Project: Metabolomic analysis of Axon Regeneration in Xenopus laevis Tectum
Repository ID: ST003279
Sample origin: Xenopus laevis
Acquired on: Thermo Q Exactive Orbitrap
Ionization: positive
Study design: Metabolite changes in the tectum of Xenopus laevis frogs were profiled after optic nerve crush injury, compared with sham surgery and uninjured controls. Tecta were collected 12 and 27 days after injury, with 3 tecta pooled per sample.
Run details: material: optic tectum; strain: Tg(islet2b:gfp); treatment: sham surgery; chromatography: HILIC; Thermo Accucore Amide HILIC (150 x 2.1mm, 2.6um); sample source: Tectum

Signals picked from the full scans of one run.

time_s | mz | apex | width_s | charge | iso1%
29 | 497.234 | 5.1e5 | 4 | - | -
29 | 700.418 | 5.1e5 | 4 | - | -
29 | 302.283 | 5.0e5 | 5 | - | -
29 | 416.284 | 5.0e5 | 5 | - | -
29 | 123.079 | 5.0e5 | 4 | - | -
29 | 239.148 | 5.0e5 | 4 | - | -
29 | 270.315 | 4.9e5 | 5 | - | -
29 | 313.320 | 4.9e5 | 4 | - | -
29 | 523.321 | 4.7e5 | 4 | - | -
29 | 571.299 | 4.7e5 | 4 | - | -
29 | 320.294 | 4.7e5 | 4 | - | -
29 | 127.123 | 4.7e5 | 5 | - | -
29 | 564.357 | 4.7e5 | 4 | - | -
29 | 581.364 | 4.7e5 | 4 | - | -
29 | 786.474 | 4.7e5 | 4 | - | -
29 | 330.314 | 4.6e5 | 5 | - | -
29 | 251.185 | 4.6e5 | 6 | - | -
29 | 433.282 | 4.5e5 | 4 | - | -
29 | 173.078 | 4.4e5 | 9 | - | -
29 | 91.054 | 4.2e5 | 4 | - | -
29 | 615.325 | 4.0e5 | 4 | - | -
29 | 121.974 | 4.0e5 | 6 | - | -
29 | 301.204 | 4.0e5 | 4 | - | -
29 | 312.361 | 3.9e5 | 4 | - | -
29 | 114.128 | 3.9e5 | 6 | - | -
29 | 480.288 | 3.8e5 | 4 | - | -
29 | 280.299 | 3.8e5 | 6 | - | -
29 | 205.191 | 3.7e5 | 7 | - | -
29 | 169.169 | 3.6e5 | 9 | - | -
29 | 228.232 | 3.5e5 | 6 | - | -
29 | 258.278 | 3.5e5 | 6 | - | -
29 | 633.296 | 3.4e5 | 5 | - | -
29 | 222.169 | 3.4e5 | 4 | - | -
29 | 268.211 | 3.4e5 | 6 | - | -
29 | 400.304 | 3.3e5 | 4 | - | -
29 | 71.082 | 3.3e5 | 4 | - | -
29 | 140.068 | 2.8e5 | 5 | - | -
29 | 445.334 | 2.7e5 | 4 | - | -
29 | 659.351 | 2.6e5 | 5 | - | -
29 | 183.162 | 2.6e5 | 5 | - | -
29 | 165.138 | 2.6e5 | 5 | - | -
29 | 326.253 | 2.5e5 | 4 | - | -
29 | 703.378 | 2.3e5 | 5 | - | -
29 | 465.260 | 2.0e5 | 5 | - | -
29 | 521.335 | 1.8e5 | 3 | - | -
29 | 342.101 | 1.8e5 | 10 | - | -
29 | 291.215 | 1.7e5 | 8 | - | -
29 | 573.296 | 1.7e5 | 4 | - | -
32 | 69.045 | 6.4e5 | 6 | - | -
32 | 95.061 | 6.4e5 | 6 | - | -
32 | 284.322 | 6.3e5 | 4 | - | -
32 | 87.092 | 6.0e5 | 6 | - | -
32 | 84.064 | 2.4e5 | 7 | - | -
32 | 115.123 | 2.4e5 | 6 | - | -
38 | 444.330 | 2.0e6 | 3 | 1 | 18
38 | 520.331 | 2.0e6 | 3 | 1 | 19
38 | 314.304 | 2.0e6 | 3 | 1 | 19
38 | 527.273 | 2.0e6 | 3 | 1 | 23
38 | 543.247 | 2.0e6 | 3 | 1 | 24
38 | 277.113 | 1.9e6 | 3 | 1 | 22
38 | 348.325 | 1.9e6 | 3 | 1 | 20
38 | 372.258 | 1.9e6 | 3 | 1 | 16
38 | 155.144 | 1.9e6 | 3 | - | -
38 | 571.299 | 1.8e6 | 3 | 1 | 23
38 | 719.351 | 1.8e6 | 4 | 1 | 29
38 | 121.016 | 1.7e6 | 3 | - | -
38 | 144.982 | 1.7e6 | 4 | - | -
38 | 708.487 | 1.7e6 | 3 | 1 | 44
38 | 313.197 | 1.7e6 | 3 | - | -
38 | 123.079 | 1.7e6 | 3 | - | -
38 | 368.424 | 1.6e6 | 3 | 1 | 27
38 | 537.338 | 1.6e6 | 3 | 1 | 34
38 | 196.205 | 1.6e6 | 3 | - | -
38 | 331.208 | 1.6e6 | 3 | - | -
38 | 130.159 | 1.5e6 | 3 | - | -
38 | 366.291 | 1.5e6 | 3 | 1 | 31
38 | 119.118 | 1.5e6 | 3 | - | -
38 | 330.314 | 1.4e6 | 3 | - | -
38 | 337.145 | 1.4e6 | 3 | 1 | 32
38 | 242.283 | 1.4e6 | 3 | 1 | 22
38 | 449.286 | 1.4e6 | 3 | - | -
38 | 516.388 | 1.4e6 | 3 | 1 | 20
38 | 506.323 | 1.3e6 | 3 | 1 | 40
38 | 581.364 | 1.3e6 | 3 | 1 | 24
38 | 742.448 | 1.2e6 | 3 | 1 | 39
38 | 483.247 | 1.2e6 | 3 | - | -
38 | 338.260 | 1.2e6 | 3 | 1 | 18
38 | 270.314 | 1.2e6 | 3 | - | -
38 | 416.284 | 1.2e6 | 3 | - | -
38 | 302.283 | 1.1e6 | 3 | - | -
38 | 763.377 | 1.1e6 | 4 | 1 | 41
38 | 188.164 | 1.1e6 | 6 | - | -
38 | 356.315 | 1.1e6 | 3 | - | -
38 | 254.283 | 1.1e6 | 5 | - | -
38 | 371.091 | 1.1e6 | 3 | 1 | 24
38 | 370.367 | 1.1e6 | 6 | - | -
38 | 100.112 | 1.1e6 | 3 | - | -
38 | 280.299 | 1.1e6 | 6 | - | -
38 | 208.117 | 1.0e6 | 3 | - | -
38 | 550.349 | 1.0e6 | 5 | - | -
38 | 541.260 | 1.0e6 | 4 | - | -
38 | 174.148 | 1.0e6 | 6 | - | -
38 | 158.153 | 9.7e5 | 3 | - | -
38 | 499.221 | 9.7e5 | 5 | - | -
38 | 132.003 | 9.6e5 | 3 | - | -
38 | 186.185 | 9.2e5 | 4 | - | -
38 | 129.138 | 9.2e5 | 3 | - | -
38 | 195.122 | 9.1e5 | 5 | - | -
38 | 319.281 | 9.1e5 | 4 | - | -
38 | 91.054 | 9.1e5 | 3 | - | -
38 | 141.138 | 9.0e5 | 3 | - | -
38 | 108.081 | 8.6e5 | 3 | - | -
38 | 228.231 | 8.5e5 | 3 | - | -
38 | 114.128 | 8.5e5 | 3 | - | -
38 | 172.169 | 8.4e5 | 6 | - | -
38 | 312.361 | 8.3e5 | 5 | - | -
38 | 121.974 | 8.1e5 | 6 | - | -
38 | 465.260 | 8.0e5 | 3 | - | -
38 | 144.138 | 8.0e5 | 3 | - | -
38 | 169.169 | 7.9e5 | 3 | - | -
38 | 564.357 | 7.7e5 | 3 | - | -
38 | 101.108 | 7.7e5 | 3 | - | -
38 | 115.123 | 7.7e5 | 3 | - | -
38 | 233.078 | 7.7e5 | 3 | - | -
38 | 71.082 | 7.6e5 | 3 | - | -
38 | 336.273 | 7.5e5 | 3 | - | -
38 | 285.289 | 7.3e5 | 3 | - | -
38 | 400.304 | 7.2e5 | 3 | - | -
38 | 387.086 | 7.0e5 | 4 | - | -
38 | 313.320 | 6.9e5 | 3 | - | -
38 | 193.181 | 6.8e5 | 7 | - | -
38 | 752.513 | 6.8e5 | 5 | - | -
38 | 328.320 | 6.7e5 | 4 | - | -
38 | 116.143 | 6.7e5 | 6 | - | -
38 | 97.076 | 6.7e5 | 3 | - | -
38 | 122.096 | 6.7e5 | 7 | - | -
38 | 659.351 | 6.6e5 | 3 | - | -
38 | 242.247 | 6.6e5 | 3 | - | -
38 | 120.081 | 6.5e5 | 6 | - | -
38 | 439.221 | 6.4e5 | 6 | - | -
38 | 258.278 | 6.3e5 | 3 | - | -
38 | 94.065 | 6.3e5 | 6 | - | -
38 | 214.216 | 6.2e5 | 3 | - | -
38 | 255.156 | 6.2e5 | 6 | - | -
38 | 807.403 | 6.2e5 | 5 | - | -
38 | 389.176 | 6.1e5 | 5 | - | -
38 | 594.375 | 6.1e5 | 5 | - | -
38 | 414.335 | 6.1e5 | 8 | - | -
38 | 638.401 | 6.1e5 | 5 | - | -
38 | 205.190 | 6.0e5 | 6 | - | -
38 | 796.539 | 6.0e5 | 3 | 1 | 51
38 | 460.310 | 6.0e5 | 3 | - | -
38 | 560.414 | 6.0e5 | 3 | - | -
38 | 200.200 | 6.0e5 | 6 | - | -
38 | 71.073 | 5.9e5 | 6 | - | -
38 | 183.149 | 5.9e5 | 3 | - | -
38 | 155.154 | 5.7e5 | 3 | - | -
38 | 773.442 | 5.7e5 | 5 | - | -
38 | 485.244 | 5.7e5 | 6 | - | -
38 | 585.286 | 5.7e5 | 8 | - | -
38 | 495.089 | 5.7e5 | 6 | - | -
38 | 106.065 | 5.6e5 | 5 | - | -
38 | 148.133 | 5.6e5 | 8 | - | -
38 | 405.260 | 5.6e5 | 5 | - | -
38 | 753.516 | 5.5e5 | 5 | - | -
38 | 389.249 | 5.3e5 | 3 | - | -
38 | 340.392 | 5.3e5 | 5 | - | -
38 | 358.330 | 5.1e5 | 6 | - | -
38 | 425.286 | 5.1e5 | 6 | - | -
38 | 501.217 | 5.0e5 | 7 | - | -
38 | 165.138 | 5.0e5 | 5 | - | -
38 | 354.299 | 5.0e5 | 5 | - | -
38 | 384.346 | 4.9e5 | 4 | - | -
38 | 604.440 | 4.9e5 | 3 | - | -
38 | 126.128 | 4.9e5 | 6 | - | -
38 | 128.143 | 4.9e5 | 6 | - | -
38 | 405.052 | 4.9e5 | 6 | - | -
38 | 525.286 | 4.9e5 | 3 | - | -
38 | 310.273 | 4.8e5 | 6 | - | -
38 | 271.273 | 4.8e5 | 3 | - | -
38 | 135.015 | 4.7e5 | 6 | - | -
38 | 205.079 | 4.7e5 | 6 | - | -
38 | 240.966 | 4.6e5 | 5 | - | -
38 | 550.626 | 4.6e5 | 9 | - | -
38 | 222.169 | 4.4e5 | 3 | - | -
38 | 148.096 | 4.1e5 | 5 | - | -
38 | 479.094 | 4.1e5 | 8 | - | -
38 | 181.133 | 4.1e5 | 3 | - | -
38 | 289.140 | 4.0e5 | 6 | - | -
38 | 840.564 | 4.0e5 | 7 | - | -
38 | 390.335 | 3.9e5 | 8 | - | -
38 | 608.354 | 3.9e5 | 7 | - | -
38 | 294.278 | 3.9e5 | 6 | - | -
38 | 137.045 | 3.9e5 | 6 | - | -
38 | 136.112 | 3.9e5 | 7 | - | -
38 | 283.174 | 3.9e5 | 6 | - | -
38 | 91.054 | 3.9e5 | 7 | - | -
38 | 552.345 | 3.8e5 | 7 | - | -
38 | 316.320 | 3.7e5 | 4 | - | -
38 | 303.140 | 3.7e5 | 6 | - | -
38 | 358.345 | 3.6e5 | 8 | - | -
38 | 145.169 | 3.6e5 | 5 | - | -
38 | 90.977 | 3.6e5 | 10 | - | -
38 | 172.133 | 3.5e5 | 3 | - | -
38 | 280.190 | 3.5e5 | 5 | - | -
38 | 226.951 | 3.5e5 | 5 | - | -
38 | 134.096 | 3.4e5 | 8 | - | -
38 | 156.042 | 3.3e5 | 7 | - | -
38 | 183.162 | 3.2e5 | 5 | - | -
38 | 342.101 | 3.2e5 | 6 | - | -
38 | 114.066 | 3.1e5 | 3 | - | -
38 | 511.083 | 3.0e5 | 3 | - | -
38 | 474.290 | 2.9e5 | 4 | - | -
38 | 468.388 | 2.9e5 | 4 | - | -
38 | 87.711 | 2.8e5 | 7 | - | -
38 | 570.456 | 2.8e5 | 4 | - | -
38 | 210.133 | 2.8e5 | 9 | - | -
38 | 268.263 | 2.8e5 | 8 | - | -
38 | 212.200 | 2.8e5 | 4 | - | -
38 | 158.117 | 2.7e5 | 14 | - | -
38 | 230.211 | 2.6e5 | 7 | - | -
38 | 512.414 | 2.6e5 | 4 | - | -
38 | 244.226 | 2.6e5 | 10 | - | -
38 | 504.336 | 2.6e5 | 5 | - | -
38 | 196.144 | 2.5e5 | 14 | - | -
38 | 140.068 | 2.4e5 | 8 | - | -
39 | 270.278 | 1.8e6 | 3 | 1 | 20
39 | 509.286 | 1.7e6 | 3 | 1 | 30
39 | 472.362 | 1.3e6 | 3 | 1 | 27
39 | 437.234 | 1.3e6 | 3 | 1 | 18
39 | 215.125 | 1.3e6 | 3 | - | -
39 | 240.180 | 1.2e6 | 3 | - | -
39 | 615.325 | 1.1e6 | 3 | 1 | 41
39 | 308.242 | 1.1e6 | 3 | - | -
39 | 160.133 | 1.1e6 | 3 | - | -
39 | 277.104 | 1.0e6 | 4 | - | -
39 | 374.340 | 9.9e5 | 4 | 1 | 33
39 | 729.416 | 9.1e5 | 3 | 1 | 27
39 | 202.180 | 9.0e5 | 3 | - | -
39 | 786.474 | 8.4e5 | 3 | 1 | 71
39 | 182.190 | 8.2e5 | 3 | - | -
39 | 212.149 | 8.1e5 | 3 | - | -
39 | 146.980 | 8.1e5 | 4 | - | -
39 | 625.390 | 7.9e5 | 3 | 1 | 44
39 | 127.123 | 7.0e5 | 3 | - | -
39 | 428.335 | 6.5e5 | 3 | - | -
39 | 462.296 | 6.1e5 | 4 | - | -
39 | 272.294 | 6.0e5 | 4 | - | -
39 | 481.260 | 6.0e5 | 3 | - | -
39 | 268.211 | 5.9e5 | 5 | - | -
39 | 145.133 | 5.8e5 | 3 | - | -
39 | 150.127 | 5.8e5 | 3 | - | -
39 | 296.242 | 5.7e5 | 3 | - | -
39 | 669.416 | 5.6e5 | 4 | - | -
39 | 117.102 | 5.4e5 | 5 | - | -
39 | 239.148 | 5.2e5 | 3 | - | -
39 | 251.185 | 5.1e5 | 4 | - | -
39 | 434.265 | 4.9e5 | 5 | - | -
39 | 417.207 | 4.6e5 | 4 | - | -
39 | 608.383 | 4.4e5 | 5 | - | -
39 | 299.305 | 4.0e5 | 4 | - | -
39 | 703.377 | 3.8e5 | 3 | - | -
39 | 830.500 | 3.8e5 | 5 | - | -
39 | 250.200 | 3.4e5 | 6 | - | -
39 | 87.710 | 3.4e5 | 5 | - | -
39 | 526.430 | 3.3e5 | 7 | - | -
39 | 362.304 | 3.0e5 | 7 | - | -
39 | 334.286 | 3.0e5 | 4 | - | -
39 | 713.442 | 2.7e5 | 6 | - | -
39 | 569.312 | 2.6e5 | 4 | - | -
39 | 240.268 | 2.6e5 | 9 | - | -
39 | 614.482 | 2.4e5 | 6 | - | -
39 | 546.398 | 1.8e5 | 7 | - | -
39 | 874.526 | 1.8e5 | 8 | - | -
39 | 67.818 | 1.7e5 | 6 | - | -
42 | 87.712 | 2.7e5 | 6 | - | -
45 | 79.990 | 1.3e6 | 3 | - | -
46 | 421.316 | 1.7e6 | 4 | 1 | 26
46 | 393.285 | 1.4e6 | 4 | 1 | 24
46 | 708.509 | 1.3e6 | 4 | 1 | 55
46 | 116.107 | 1.3e6 | 3 | - | -
46 | 280.096 | 1.2e6 | 3 | - | -
46 | 144.982 | 1.2e6 | 4 | - | -
46 | 452.320 | 1.1e6 | 4 | - | -
46 | 132.003 | 8.8e5 | 4 | - | -
46 | 313.320 | 8.6e5 | 4 | - | -
46 | 208.117 | 8.5e5 | 4 | - | -
46 | 736.541 | 8.0e5 | 3 | - | -
46 | 460.267 | 6.7e5 | 4 | - | -
46 | 320.294 | 6.7e5 | 4 | - | -
46 | 429.371 | 6.7e5 | 4 | - | -
46 | 215.125 | 6.4e5 | 6 | - | -
46 | 137.045 | 6.1e5 | 3 | - | -
46 | 680.478 | 6.1e5 | 4 | - | -
46 | 946.773 | 5.2e5 | 4 | 1 | 53
46 | 449.347 | 4.7e5 | 4 | - | -
46 | 345.230 | 4.3e5 | 3 | - | -
46 | 482.403 | 4.1e5 | 4 | - | -
46 | 399.249 | 3.8e5 | 4 | - | -
46 | 299.120 | 3.6e5 | 4 | - | -
46 | 438.377 | 3.6e5 | 4 | - | -
46 | 319.281 | 3.0e5 | 8 | - | -
46 | 457.275 | 3.0e5 | 7 | - | -
46 | 156.042 | 2.8e5 | 7 | - | -
46 | 461.347 | 2.6e5 | 4 | - | -
46 | 526.429 | 2.4e5 | 4 | - | -
46 | 87.712 | 2.3e5 | 6 | - | -
46 | 277.077 | 2.2e5 | 8 | - | -
46 | 473.249 | 2.1e5 | 4 | - | -
46 | 659.581 | 2.1e5 | 5 | - | -
46 | 394.351 | 2.0e5 | 5 | - | -
46 | 420.330 | 1.8e5 | 8 | - | -
46 | 179.063 | 1.8e5 | 5 | - | -
50 | 299.120 | 2.0e6 | 3 | 1 | 19
50 | 88.112 | 2.0e6 | 3 | - | -
50 | 132.102 | 1.9e6 | 3 | - | -
50 | 344.227 | 1.9e6 | 3 | 1 | 12
50 | 312.288 | 1.9e6 | 3 | 1 | 19
50 | 368.351 | 1.9e6 | 3 | - | -
50 | 153.138 | 1.8e6 | 3 | - | -
50 | 532.382 | 1.7e6 | 3 | 1 | 36
50 | 300.201 | 1.7e6 | 3 | - | -
50 | 365.156 | 1.7e6 | 3 | - | -
50 | 326.377 | 1.6e6 | 3 | 1 | 22
50 | 305.156 | 1.6e6 | 3 | - | -
50 | 118.086 | 1.6e6 | 3 | - | -
50 | 228.268 | 1.6e6 | 3 | - | -
50 | 119.118 | 1.6e6 | 3 | - | -
50 | 388.252 | 1.6e6 | 4 | 1 | 19
50 | 318.278 | 1.6e6 | 3 | - | -
50 | 314.304 | 1.6e6 | 3 | - | -
50 | 116.107 | 1.6e6 | 3 | - | -
50 | 488.356 | 1.6e6 | 3 | 1 | 23
50 | 146.980 | 1.4e6 | 3 | - | -
50 | 457.275 | 1.4e6 | 3 | 1 | 21
50 | 631.299 | 1.4e6 | 3 | - | -
50 | 566.343 | 1.4e6 | 4 | 1 | 36
50 | 610.369 | 1.4e6 | 3 | 1 | 30
50 | 432.279 | 1.4e6 | 4 | 1 | 15
50 | 708.508 | 1.4e6 | 3 | - | -
50 | 597.338 | 1.4e6 | 3 | 1 | 22
50 | 576.408 | 1.4e6 | 4 | 1 | 47
50 | 139.123 | 1.4e6 | 3 | - | -
50 | 553.312 | 1.3e6 | 3 | 1 | 28
50 | 155.144 | 1.3e6 | 3 | - | -
50 | 270.278 | 1.3e6 | 3 | - | -
50 | 587.273 | 1.3e6 | 3 | 1 | 31
50 | 217.104 | 1.2e6 | 3 | - | -
50 | 261.130 | 1.2e6 | 3 | - | -
50 | 399.249 | 1.2e6 | 3 | - | -
50 | 409.182 | 1.2e6 | 3 | - | -
50 | 111.092 | 1.2e6 | 4 | - | -
50 | 356.314 | 1.2e6 | 3 | - | -
50 | 620.434 | 1.2e6 | 4 | 1 | 37
50 | 348.325 | 1.2e6 | 3 | - | -
50 | 453.166 | 1.2e6 | 3 | - | -
50 | 277.113 | 1.2e6 | 3 | - | -
50 | 641.364 | 1.2e6 | 3 | 1 | 37
50 | 321.130 | 1.1e6 | 3 | - | -
50 | 522.317 | 1.1e6 | 3 | 1 | 28
50 | 680.478 | 1.1e6 | 3 | 1 | 50
50 | 132.003 | 1.1e6 | 3 | - | -
50 | 208.117 | 1.1e6 | 3 | - | -
50 | 349.182 | 1.1e6 | 3 | - | -
50 | 453.208 | 1.1e6 | 3 | - | -
50 | 543.246 | 1.1e6 | 3 | - | -
50 | 654.395 | 1.0e6 | 3 | 1 | 34
50 | 479.357 | 1.0e6 | 3 | 1 | 28
50 | 493.312 | 9.8e5 | 3 | - | -
50 | 398.240 | 9.8e5 | 3 | 1 | 19
50 | 675.325 | 9.7e5 | 3 | 1 | 37
50 | 444.330 | 9.7e5 | 3 | - | -
50 | 476.305 | 9.6e5 | 4 | 1 | 16
50 | 393.208 | 9.4e5 | 3 | - | -
50 | 664.461 | 9.2e5 | 4 | 1 | 30
50 | 125.107 | 9.2e5 | 3 | - | -
50 | 509.286 | 9.1e5 | 3 | - | -
50 | 160.133 | 8.7e5 | 4 | - | -
50 | 685.390 | 8.6e5 | 3 | - | -
50 | 438.377 | 8.5e5 | 3 | - | -
50 | 478.291 | 8.0e5 | 3 | - | -
50 | 527.273 | 8.0e5 | 3 | - | -
50 | 659.581 | 8.0e5 | 3 | 1 | 37
50 | 698.422 | 7.9e5 | 4 | 1 | 29
50 | 242.283 | 7.6e5 | 3 | - | -
50 | 537.338 | 7.5e5 | 3 | - | -
50 | 273.166 | 7.5e5 | 3 | - | -
50 | 141.138 | 7.4e5 | 3 | - | -
50 | 449.286 | 7.4e5 | 3 | - | -
50 | 461.347 | 7.3e5 | 3 | 1 | 39
50 | 277.104 | 7.2e5 | 3 | - | -
50 | 338.260 | 7.0e5 | 3 | - | -
50 | 368.424 | 7.0e5 | 3 | - | -
50 | 366.291 | 7.0e5 | 3 | - | -
50 | 394.351 | 6.8e5 | 3 | - | -
50 | 477.342 | 6.8e5 | 3 | - | -
50 | 370.366 | 6.6e5 | 7 | - | -
50 | 497.234 | 6.6e5 | 3 | - | -
50 | 313.320 | 6.6e5 | 3 | - | -
50 | 483.246 | 6.5e5 | 3 | - | -
